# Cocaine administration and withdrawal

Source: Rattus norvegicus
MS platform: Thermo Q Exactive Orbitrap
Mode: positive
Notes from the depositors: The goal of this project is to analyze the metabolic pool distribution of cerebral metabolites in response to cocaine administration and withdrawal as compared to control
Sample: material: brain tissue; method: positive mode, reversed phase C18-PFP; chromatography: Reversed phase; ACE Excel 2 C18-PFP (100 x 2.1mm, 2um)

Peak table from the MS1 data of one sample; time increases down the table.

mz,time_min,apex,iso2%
300.2,5.79,1.8e5,-
198.9,5.82,1.7e5,-
161.0,5.82,1.6e5,-
370.1,5.83,1.6e5,-
284.4,5.85,1.9e5,-
355.3,5.86,6.3e5,-
350.2,5.86,4.6e5,5
810.4,5.86,2.9e5,17
609.2,5.88,1.8e5,-
381.4,5.90,8.9e5,5
376.1,5.90,8.6e5,-
359.2,5.90,2.1e5,-
738.9,5.91,2.5e5,-
161.0,5.95,2.0e5,-
198.9,5.96,2.8e5,-
417.4,5.97,5.3e5,5
454.0,5.97,2.6e5,-
805.3,5.98,1.9e7,-
811.0,5.98,5.9e6,12
810.3,5.98,1.2e6,-
803.0,5.98,4.7e5,-
621.2,5.98,3.5e5,-
620.3,5.98,2.4e5,-
265.0,5.98,1.6e5,-
395.1,5.99,1.0e7,4
411.6,5.99,1.3e6,-
807.9,5.99,1.1e6,-
623.4,5.99,1.0e6,-
802.3,5.99,2.5e5,-
626.2,5.99,2.3e5,-
624.3,6.00,1.0e6,-
503.1,6.00,1.9e5,-
411.9,6.00,4.6e5,-
503.2,6.00,2.3e5,-
198.8,6.02,3.7e5,-
204.1,6.02,2.0e5,-
312.2,6.02,1.7e5,-
200.9,6.02,1.6e5,-
206.1,6.03,2.1e5,-
204.7,6.03,1.3e6,-
